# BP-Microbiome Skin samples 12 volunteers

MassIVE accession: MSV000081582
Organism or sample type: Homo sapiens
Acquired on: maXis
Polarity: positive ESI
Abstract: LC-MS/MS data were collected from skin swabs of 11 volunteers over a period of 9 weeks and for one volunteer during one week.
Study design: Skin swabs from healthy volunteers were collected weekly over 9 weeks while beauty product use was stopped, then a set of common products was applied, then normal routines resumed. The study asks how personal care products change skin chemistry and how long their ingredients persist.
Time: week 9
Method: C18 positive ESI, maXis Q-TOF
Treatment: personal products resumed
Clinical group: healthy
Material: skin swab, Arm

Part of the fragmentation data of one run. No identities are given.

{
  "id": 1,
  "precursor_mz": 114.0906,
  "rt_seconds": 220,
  "peaks": [[75.0421, 38], [97.1830, 5], [114.0897, 100]]
}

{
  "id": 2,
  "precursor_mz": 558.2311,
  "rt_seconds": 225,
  "peaks": [[136.0789, 20], [139.8616, 22], [140.0684, 100], [203.0652, 17], [203.1474, 22], [221.0144, 20], [225.0728, 18], [235.1106, 21], [280.2234, 23], [311.1523, 19], [347.1729, 19], [399.2478, 21], [411.2006, 18], [449.1695, 20], [469.1249, 19], [504.9038, 21], [540.2033, 20], [545.0517, 24]]
}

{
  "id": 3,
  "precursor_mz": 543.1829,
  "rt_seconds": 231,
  "peaks": [[168.1401, 60], [170.0504, 55], [184.1543, 100], [185.1558, 43], [195.0441, 52], [195.0857, 44], [201.1788, 45], [219.0739, 63], [254.1194, 46], [321.1372, 45], [336.1748, 49], [338.0476, 47], [350.9053, 43], [433.1284, 44], [452.0558, 42], [506.2067, 62], [508.2067, 74], [526.8004, 45]]
}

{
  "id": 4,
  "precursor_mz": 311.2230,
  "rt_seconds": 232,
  "peaks": [[125.0997, 31], [126.0978, 32], [147.1182, 46], [153.0170, 32], [169.1184, 47], [170.1256, 39], [184.0753, 32], [193.1304, 29], [209.1554, 37], [251.1682, 32], [270.1329, 35], [275.1996, 33], [277.1469, 30], [283.8958, 34], [291.8862, 30], [293.2157, 32], [295.1824, 100], [295.2104, 32]]
}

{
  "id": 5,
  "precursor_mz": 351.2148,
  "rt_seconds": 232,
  "peaks": [[124.0480, 27], [154.1330, 31], [167.1131, 26], [172.1175, 34], [175.1114, 31], [180.0839, 40], [181.0536, 21], [199.1129, 33], [203.0481, 31], [238.0704, 30], [277.9087, 33], [293.1748, 22], [315.1943, 29], [315.3885, 22], [333.0298, 24], [339.7164, 27], [349.1969, 24], [351.2107, 100]]
}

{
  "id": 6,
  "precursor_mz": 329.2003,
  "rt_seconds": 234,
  "peaks": [[82.0238, 40], [99.0458, 54], [140.9592, 50], [143.1105, 52], [149.0604, 100], [165.1530, 70], [205.1156, 42], [209.1209, 72], [219.0534, 39], [238.0950, 41], [253.2519, 41], [265.9508, 42], [271.0944, 41], [290.8818, 47], [295.1900, 87], [296.1881, 36], [301.9603, 46], [302.0708, 52]]
}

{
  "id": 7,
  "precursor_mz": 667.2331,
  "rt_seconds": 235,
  "peaks": [[83.0533, 35], [124.9886, 37], [168.1169, 54], [175.0773, 43], [195.1330, 49], [240.1208, 34], [243.1088, 41], [338.6804, 46], [360.1034, 33], [418.1837, 50], [440.1425, 39], [459.1888, 39], [493.1316, 41], [520.4412, 48], [549.1389, 33], [603.9052, 46], [665.3547, 34], [667.2340, 100]]
}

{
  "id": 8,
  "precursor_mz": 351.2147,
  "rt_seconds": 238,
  "peaks": [[85.0416, 15], [151.0953, 21], [189.1618, 14], [199.1355, 20], [204.1318, 17], [219.2124, 23], [224.0392, 16], [242.8485, 11], [251.1683, 25], [261.1680, 18], [273.1834, 21], [283.8926, 18], [291.1600, 19], [300.9180, 19], [325.9180, 12], [334.1810, 13], [334.2500, 20], [351.2119, 100]]
}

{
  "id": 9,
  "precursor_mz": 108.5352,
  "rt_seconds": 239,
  "peaks": [[89.9597, 42], [97.5115, 58], [98.5108, 100], [102.6954, 18]]
}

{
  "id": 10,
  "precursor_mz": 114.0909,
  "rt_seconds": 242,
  "peaks": [[113.0828, 20], [114.0573, 12], [114.0915, 100]]
}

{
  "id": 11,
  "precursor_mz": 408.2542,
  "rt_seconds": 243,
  "peaks": [[101.0740, 56], [101.0960, 40], [125.0997, 53], [157.0815, 41], [190.1171, 41], [203.1218, 31], [206.8874, 30], [213.1097, 29], [218.1451, 44], [227.1323, 56], [245.1482, 72], [289.1755, 52], [313.0029, 31], [326.1763, 36], [367.0245, 41], [373.2199, 100], [391.2249, 47], [404.8759, 37]]
}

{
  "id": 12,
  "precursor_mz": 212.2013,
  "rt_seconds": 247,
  "peaks": [[125.0687, 11], [144.0014, 17], [153.0516, 20], [175.1440, 24], [183.0278, 2], [195.1192, 49], [212.2033, 100]]
}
